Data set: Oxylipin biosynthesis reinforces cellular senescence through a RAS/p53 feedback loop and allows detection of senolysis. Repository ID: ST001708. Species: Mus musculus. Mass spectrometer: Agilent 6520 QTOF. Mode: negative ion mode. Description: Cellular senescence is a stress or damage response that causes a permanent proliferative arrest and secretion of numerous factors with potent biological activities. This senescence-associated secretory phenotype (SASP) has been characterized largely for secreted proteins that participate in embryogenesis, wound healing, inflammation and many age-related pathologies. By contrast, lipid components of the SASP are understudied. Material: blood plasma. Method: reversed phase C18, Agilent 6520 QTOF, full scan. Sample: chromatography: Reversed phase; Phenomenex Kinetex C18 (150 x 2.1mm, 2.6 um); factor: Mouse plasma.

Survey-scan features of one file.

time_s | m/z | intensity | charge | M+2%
975 | 167.071 | 9.3e2 | - | -
976 | 143.035 | 8.5e2 | - | -
977 | 321.172 | 1.1e3 | - | -
977 | 249.961 | 9.5e2 | - | -
977 | 378.921 | 9.1e2 | - | -
977 | 709.363 | 8.7e2 | - | -
978 | 271.227 | 2.4e3 | - | -
978 | 507.330 | 2.0e3 | - | -
980 | 213.147 | 1.3e3 | - | -
980 | 301.175 | 1.2e3 | - | -
980 | 735.339 | 9.2e2 | - | -
982 | 197.963 | 1.7e3 | - | -
982 | 96.960 | 1.6e3 | - | -
982 | 267.190 | 8.8e2 | - | -
983 | 520.910 | 2.2e3 | - | -
983 | 362.939 | 1.4e3 | - | -
983 | 817.412 | 8.5e2 | - | -
986 | 275.163 | 1.2e3 | - | -
986 | 608.351 | 1.1e3 | - | -
986 | 301.180 | 9.5e2 | - | -
987 | 466.328 | 1.0e3 | - | -
987 | 284.932 | 8.6e2 | - | -
987 | 221.152 | 8.0e2 | - | -
988 | 101.004 | 1.4e3 | - | -
989 | 634.334 | 2.4e3 | - | -
989 | 417.320 | 1.6e3 | - | -
989 | 699.351 | 1.5e3 | - | -
989 | 965.998 | 9.7e2 | - | -
989 | 585.369 | 7.8e2 | - | -
990 | 326.190 | 1.5e3 | - | -
990 | 169.087 | 9.3e2 | - | -
990 | 709.943 | 8.7e2 | - | -
991 | 155.071 | 9.0e2 | - | -
991 | 841.961 | 8.3e2 | - | -
991 | 167.068 | 7.9e2 | - | -
992 | 213.150 | 1.4e3 | - | -
992 | 683.354 | 1.2e3 | - | -
992 | 743.359 | 8.9e2 | - | -
993 | 275.165 | 8.1e2 | - | -
995 | 285.031 | 1.5e3 | - | -
995 | 199.166 | 1.3e3 | - | -
995 | 323.196 | 1.3e3 | - | -
995 | 1036.988 | 8.5e2 | - | -
996 | 129.055 | 1.9e3 | - | -
997 | 171.065 | 7.6e2 | - | -
998 | 185.184 | 2.4e3 | - | -
998 | 605.280 | 1.0e3 | - | -
998 | 739.352 | 9.5e2 | - | -
998 | 341.232 | 9.2e2 | - | -
998 | 715.356 | 9.0e2 | - | -
998 | 755.392 | 7.9e2 | - | -
999 | 139.076 | 1.6e3 | - | -
999 | 155.071 | 1.2e3 | - | -
999 | 155.104 | 1.1e3 | - | -
999 | 211.132 | 9.2e2 | - | -
1001 | 569.301 | 1.2e3 | - | -
1001 | 498.918 | 9.2e2 | - | -
1001 | 769.392 | 7.6e2 | - | -
1002 | 268.954 | 1.4e3 | - | -
1003 | 197.963 | 2.5e3 | - | -
1004 | 101.002 | 1.4e3 | - | -
1004 | 321.179 | 1.3e3 | - | -
1005 | 115.040 | 1.2e3 | - | -
1006 | 143.068 | 8.3e2 | - | -
1006 | 1122.018 | 7.9e2 | - | -
1007 | 817.407 | 9.2e2 | - | -
1007 | 983.019 | 8.8e2 | - | -
1007 | 861.426 | 7.9e2 | - | -
1009 | 447.134 | 1.3e3 | - | -
1009 | 111.079 | 7.9e2 | - | -
1010 | 671.348 | 1.3e3 | - | -
1010 | 327.222 | 1.1e3 | - | -
1010 | 439.300 | 9.8e2 | - | -
1010 | 197.152 | 8.3e2 | - | -
1010 | 409.288 | 7.9e2 | - | -
1011 | 362.941 | 1.6e3 | - | -
1011 | 127.073 | 1.1e3 | - | -
1012 | 141.089 | 1.3e3 | - | -
1012 | 153.092 | 1.3e3 | - | -
1012 | 768.871 | 8.3e2 | - | -
1013 | 186.104 | 1.9e3 | - | -
1013 | 703.371 | 8.8e2 | - | -
1013 | 471.258 | 7.6e2 | - | -
1014 | 494.325 | 2.4e3 | - | -
1014 | 221.154 | 1.9e3 | - | -
1014 | 101.005 | 1.4e3 | - | -
1015 | 532.340 | 2.3e3 | 1 | -
1016 | 229.178 | 1.6e3 | - | -
1016 | 321.181 | 1.1e3 | - | -
1016 | 667.356 | 1.0e3 | - | -
1018 | 111.044 | 1.6e3 | - | -
1019 | 185.153 | 2.3e3 | - | -
1019 | 749.365 | 8.7e2 | - | -
1019 | 723.355 | 8.7e2 | - | -
1019 | 771.392 | 8.3e2 | - | -
1020 | 169.085 | 1.1e3 | - | -
1021 | 297.239 | 1.2e3 | - | -
1022 | 235.161 | 1.1e3 | - | -
1022 | 683.353 | 1.1e3 | - | -
1022 | 695.350 | 8.1e2 | - | -
1023 | 249.963 | 1.0e3 | - | -
1023 | 155.106 | 8.7e2 | - | -
1024 | 139.108 | 1.0e3 | - | -
1024 | 841.961 | 8.4e2 | - | -
1025 | 713.355 | 1.5e3 | - | -
1025 | 337.213 | 1.2e3 | - | -
1025 | 819.421 | 7.9e2 | - | -
1027 | 307.196 | 9.8e2 | - | -
1027 | 155.070 | 9.2e2 | - | -
1027 | 109.064 | 9.1e2 | - | -
1027 | 143.067 | 7.8e2 | - | -
1028 | 257.170 | 1.1e3 | - | -
1028 | 671.356 | 1.0e3 | - | -
1028 | 498.912 | 8.5e2 | - | -
1028 | 439.284 | 7.6e2 | - | -
1029 | 99.081 | 2.2e3 | - | -
1029 | 770.863 | 8.4e2 | - | -
1030 | 125.060 | 9.7e2 | - | -
1031 | 701.358 | 1.1e3 | - | -
1033 | 89.024 | 1.2e3 | - | -
1034 | 329.176 | 1.4e3 | - | -
1034 | 319.223 | 1.2e3 | - | -
1034 | 321.179 | 1.0e3 | - | -
1036 | 1055.946 | 1.4e3 | - | -
1036 | 249.963 | 1.2e3 | - | -
1036 | 99.008 | 9.3e2 | - | -
1036 | 1122.020 | 8.2e2 | - | -
1036 | 841.969 | 7.7e2 | - | -
1037 | 185.189 | 1.9e3 | - | -
1037 | 865.428 | 7.7e2 | - | -
1038 | 139.075 | 1.6e3 | - | -
1038 | 195.137 | 1.0e3 | - | -
1039 | 284.931 | 8.7e2 | - | -
1040 | 687.361 | 1.3e3 | - | -
1040 | 768.863 | 1.1e3 | - | -
1040 | 343.220 | 1.1e3 | - | -
1040 | 498.919 | 9.0e2 | - | -
1041 | 271.226 | 8.1e2 | - | -
1043 | 186.104 | 2.2e3 | - | -
1043 | 329.174 | 9.9e2 | - | -
1043 | 327.222 | 8.0e2 | - | -
1044 | 664.417 | 1.8e3 | - | -
1044 | 199.162 | 1.1e3 | - | -
1044 | 841.968 | 9.8e2 | - | -
1045 | 167.105 | 7.8e2 | - | -
1045 | 167.071 | 7.7e2 | - | -
1046 | 667.356 | 1.1e3 | - | -
1046 | 681.363 | 8.6e2 | - | -
1046 | 845.418 | 8.6e2 | - | -
1046 | 480.307 | 8.3e2 | - | -
1047 | 153.090 | 1.1e3 | - | -
1047 | 299.234 | 8.0e2 | - | -
1049 | 341.267 | 2.1e3 | - | -
1049 | 285.032 | 1.7e3 | - | -
1049 | 257.169 | 1.0e3 | - | -
1049 | 829.433 | 8.3e2 | - | -
1049 | 439.301 | 7.4e2 | - | -
1050 | 101.006 | 1.3e3 | - | -
1050 | 127.074 | 9.7e2 | - | -
1050 | 171.102 | 8.2e2 | - | -
1051 | 95.049 | 8.9e2 | - | -
1051 | 137.095 | 7.8e2 | - | -
1052 | 713.368 | 1.2e3 | - | -
1052 | 344.230 | 9.2e2 | - | -
1052 | 781.414 | 8.9e2 | - | -
1053 | 177.095 | 7.8e2 | - | -
1053 | 298.239 | 7.8e2 | - | -
1054 | 131.070 | 7.9e2 | - | -
1055 | 217.000 | 1.9e3 | - | -
1055 | 685.358 | 1.4e3 | - | -
1055 | 785.411 | 1.0e3 | - | -
1055 | 787.415 | 8.8e2 | - | -
1055 | 651.354 | 8.4e2 | - | -
1055 | 481.302 | 7.8e2 | - | -
1056 | 97.065 | 1.6e3 | - | -
1056 | 295.221 | 1.1e3 | - | -
1057 | 129.056 | 1.8e3 | - | -
1057 | 145.051 | 1.2e3 | - | -
1057 | 125.061 | 8.4e2 | - | -
1058 | 1106.740 | 2.0e3 | - | -
1058 | 669.364 | 1.4e3 | - | -
1058 | 400.323 | 1.2e3 | - | -
1058 | 717.351 | 1.2e3 | - | -
1058 | 165.041 | 1.1e3 | - | -
1058 | 799.424 | 9.9e2 | - | -
1058 | 817.423 | 9.6e2 | - | -
1058 | 1055.937 | 9.1e2 | - | -
1058 | 471.265 | 8.8e2 | - | -
1059 | 664.415 | 1.8e3 | - | -
1059 | 437.279 | 1.6e3 | - | -
1059 | 523.312 | 1.4e3 | - | -
1059 | 217.004 | 1.2e3 | - | -
1059 | 149.009 | 9.6e2 | - | -
1060 | 223.019 | 1.5e3 | - | -
1060 | 169.084 | 1.1e3 | - | -
1060 | 133.053 | 7.9e2 | - | -
1061 | 769.414 | 1.1e3 | - | -
1061 | 718.351 | 9.9e2 | - | -
1061 | 841.437 | 9.4e2 | - | -
1061 | 629.319 | 8.9e2 | - | -
1062 | 301.164 | 1.8e3 | - | -
1062 | 171.102 | 7.8e2 | - | -
1065 | 585.363 | 1.5e3 | - | -
1067 | 99.011 | 9.7e2 | - | -
1067 | 1055.937 | 9.3e2 | - | -
1068 | 343.220 | 2.3e3 | - | -
1068 | 257.169 | 1.1e3 | - | -
1068 | 983.024 | 8.7e2 | - | -
1068 | 569.369 | 8.6e2 | - | -
1068 | 423.306 | 8.5e2 | - | -
1068 | 733.381 | 7.7e2 | - | -
1070 | 143.068 | 9.3e2 | - | -
1071 | 186.103 | 2.2e3 | - | -
1071 | 285.031 | 2.0e3 | - | -
1071 | 357.237 | 1.3e3 | - | -
1071 | 498.915 | 1.0e3 | - | -
1071 | 525.305 | 9.9e2 | - | -
1071 | 441.299 | 8.5e2 | - | -
1071 | 767.400 | 8.3e2 | - | -
1072 | 268.954 | 1.8e3 | - | -
1073 | 141.089 | 1.5e3 | - | -
1074 | 217.002 | 2.1e3 | - | -
1074 | 1036.994 | 1.1e3 | - | -
1074 | 686.361 | 7.8e2 | - | -
1075 | 141.051 | 1.6e3 | - | -
1075 | 284.932 | 8.2e2 | - | -
1077 | 768.865 | 1.2e3 | - | -
1077 | 206.164 | 8.8e2 | - | -
1077 | 469.309 | 8.7e2 | - | -
1079 | 139.075 | 1.7e3 | - | -
1079 | 137.096 | 1.2e3 | - | -
1079 | 157.085 | 1.1e3 | - | -
1080 | 200.121 | 1.2e3 | - | -
1080 | 335.151 | 1.1e3 | - | -
1081 | 295.227 | 2.1e3 | 1 | -
1081 | 281.172 | 1.5e3 | - | -
1081 | 169.088 | 1.5e3 | - | -
1081 | 145.054 | 8.3e2 | - | -
1081 | 353.259 | 8.1e2 | - | -
1082 | 96.960 | 1.1e3 | - | -
1082 | 221.156 | 9.5e2 | - | -
1082 | 137.060 | 7.8e2 | - | -
1083 | 699.360 | 1.5e3 | - | -
1083 | 655.375 | 1.4e3 | - | -
1083 | 455.319 | 9.7e2 | - | -
1083 | 378.918 | 7.8e2 | - | -
1083 | 759.412 | 7.4e2 | - | -
1084 | 249.965 | 1.1e3 | - | -
1085 | 227.186 | 1.1e3 | - | -
1085 | 85.065 | 9.5e2 | - | -
1086 | 671.365 | 1.6e3 | - | -
1086 | 217.006 | 1.3e3 | - | -
1086 | 257.170 | 1.1e3 | - | -
1086 | 423.302 | 9.3e2 | - | -
1086 | 385.227 | 8.2e2 | - | -
1086 | 789.423 | 7.4e2 | - | -
1089 | 185.189 | 2.3e3 | - | -
1089 | 1036.995 | 1.2e3 | - | -
1089 | 583.361 | 9.4e2 | - | -
1089 | 503.208 | 8.0e2 | - | -
1090 | 155.106 | 9.6e2 | - | -
1091 | 131.071 | 7.4e2 | - | -
1092 | 683.367 | 1.4e3 | - | -
1092 | 701.359 | 1.3e3 | - | -
1092 | 815.435 | 9.4e2 | - | -
1093 | 125.095 | 1.4e3 | - | -
1093 | 206.159 | 7.9e2 | - | -
1094 | 129.057 | 2.2e3 | - | -
1094 | 251.153 | 1.2e3 | - | -
1094 | 174.969 | 9.1e2 | - | -
1095 | 227.195 | 1.2e3 | - | -
1095 | 321.172 | 1.0e3 | - | -
1095 | 847.449 | 7.7e2 | - | -
1096 | 125.060 | 1.0e3 | - | -
1096 | 123.080 | 8.8e2 | - | -
1097 | 111.079 | 8.1e2 | - | -
1098 | 362.941 | 1.8e3 | - | -
1098 | 685.366 | 1.3e3 | - | -
1098 | 785.427 | 1.2e3 | - | -
1098 | 787.426 | 1.2e3 | - | -
1098 | 843.442 | 7.9e2 | - | -
1099 | 281.247 | 1.7e3 | - | -
1099 | 439.317 | 8.7e2 | - | -
1099 | 139.111 | 8.6e2 | - | -
1100 | 305.176 | 1.2e3 | - | -
1100 | 137.096 | 9.2e2 | - | -
1101 | 217.001 | 1.6e3 | - | -
1101 | 435.182 | 1.3e3 | - | -
1101 | 498.923 | 1.0e3 | - | -
1102 | 669.277 | 1.6e3 | 1 | -
1104 | 213.166 | 1.2e3 | - | -
1105 | 155.107 | 1.1e3 | - | -
1105 | 181.157 | 7.9e2 | - | -
1106 | 157.083 | 7.6e2 | - | -
1107 | 251.147 | 1.4e3 | - | -
1107 | 717.365 | 1.1e3 | - | -
1107 | 361.258 | 1.1e3 | - | -
1107 | 983.025 | 1.0e3 | - | -
1107 | 271.226 | 9.2e2 | - | -
1107 | 423.307 | 9.2e2 | - | -
1108 | 170.944 | 1.8e3 | - | -
1108 | 769.864 | 9.1e2 | - | -
1110 | 381.209 | 2.2e3 | - | -
1110 | 225.185 | 2.2e3 | - | -
1110 | 1036.999 | 1.1e3 | - | -
1110 | 321.176 | 1.1e3 | - | -
1112 | 155.071 | 1.1e3 | - | -
1112 | 141.051 | 1.0e3 | - | -
1112 | 96.961 | 8.8e2 | - | -
1113 | 655.550 | 1.2e3 | - | -
1113 | 325.232 | 9.7e2 | - | -
1113 | 769.422 | 9.4e2 | - | -
1114 | 522.357 | 1.5e3 | - | -
1116 | 966.000 | 9.6e2 | - | -
1116 | 233.154 | 9.2e2 | - | -
1116 | 737.406 | 8.1e2 | - | -
1117 | 197.962 | 2.0e3 | - | -
1117 | 205.157 | 8.5e2 | - | -
1119 | 671.370 | 1.3e3 | - | -
1119 | 249.965 | 1.1e3 | - | -
1119 | 783.428 | 1.1e3 | - | -
1119 | 321.174 | 9.9e2 | - | -
1120 | 157.086 | 1.3e3 | - | -
1120 | 365.244 | 7.8e2 | - | -
1121 | 153.092 | 1.2e3 | - | -
1123 | 241.213 | 8.1e2 | - | -
1125 | 269.212 | 2.2e3 | - | -
1125 | 213.174 | 2.0e3 | - | -
1125 | 655.552 | 1.2e3 | - | -
1125 | 498.911 | 9.5e2 | - | -
1125 | 771.422 | 8.7e2 | - | -
1126 | 83.014 | 9.9e2 | - | -
1126 | 409.297 | 7.7e2 | - | -
1128 | 362.941 | 2.2e3 | - | -
1128 | 799.430 | 1.1e3 | - | -
1128 | 781.022 | 1.1e3 | - | -
1130 | 213.147 | 1.5e3 | - | -
1131 | 669.376 | 1.2e3 | - | -
1131 | 395.229 | 1.1e3 | - | -
1131 | 216.935 | 9.6e2 | - | -
1131 | 581.349 | 8.6e2 | - | -
1132 | 127.072 | 1.3e3 | - | -
1132 | 141.053 | 1.2e3 | - | -
1133 | 1122.020 | 1.0e3 | - | -
1134 | 378.917 | 1.6e3 | - | -
1134 | 299.252 | 1.3e3 | - | -
1134 | 312.207 | 1.2e3 | - | -
1134 | 781.415 | 8.6e2 | - | -
1135 | 693.973 | 8.6e2 | - | -
1135 | 221.157 | 7.5e2 | - | -
1136 | 96.961 | 1.1e3 | - | -
1137 | 285.032 | 2.0e3 | - | -
1137 | 217.003 | 1.5e3 | - | -
1137 | 741.411 | 7.8e2 | - | -
1138 | 371.204 | 8.0e2 | - | -
1139 | 1112.984 | 1.3e3 | - | -
1139 | 125.093 | 1.0e3 | - | -
1139 | 972.294 | 9.7e2 | - | -
1139 | 145.054 | 8.9e2 | - | -
1139 | 284.932 | 8.5e2 | - | -
1140 | 449.191 | 1.1e3 | - | -
1140 | 753.424 | 7.8e2 | - | -
1142 | 1055.945 | 1.5e3 | - | -
1142 | 155.104 | 9.3e2 | - | -
1143 | 200.120 | 1.2e3 | - | -
1143 | 439.324 | 9.4e2 | - | -
1143 | 827.438 | 8.4e2 | - | -
1144 | 268.956 | 1.6e3 | - | -
1145 | 137.061 | 1.0e3 | - | -
1146 | 703.356 | 1.1e3 | - | -
1146 | 701.362 | 1.0e3 | - | -
1147 | 155.069 | 1.2e3 | - | -
1147 | 302.225 | 8.3e2 | - | -
1147 | 241.210 | 7.9e2 | - | -
1148 | 111.080 | 8.0e2 | - | -
1149 | 321.174 | 1.1e3 | - | -
1149 | 983.024 | 8.2e2 | - | -
1150 | 281.246 | 1.6e3 | - | -
1151 | 268.955 | 1.7e3 | - | -
1151 | 145.052 | 1.1e3 | - | -
1152 | 701.119 | 2.1e3 | - | -
1152 | 1036.995 | 1.1e3 | - | -
1152 | 783.431 | 1.0e3 | - | -
1152 | 770.865 | 7.8e2 | - | -
1153 | 172.941 | 8.6e2 | - | -
1153 | 343.211 | 8.2e2 | - | -
1154 | 155.071 | 1.3e3 | - | -
1154 | 463.112 | 1.2e3 | - | -
1154 | 85.064 | 9.2e2 | - | -
1154 | 90.011 | 8.0e2 | - | -
1155 | 251.200 | 1.9e3 | - | -
1155 | 217.001 | 1.7e3 | - | -
1155 | 755.090 | 1.6e3 | - | -
1155 | 257.170 | 1.0e3 | - | -
1155 | 899.490 | 9.3e2 | - | -
1155 | 781.432 | 7.9e2 | - | -
1157 | 155.104 | 8.9e2 | - | -
1158 | 241.215 | 1.1e3 | - | -
1159 | 169.085 | 1.1e3 | - | -
1159 | 395.307 | 8.0e2 | - | -
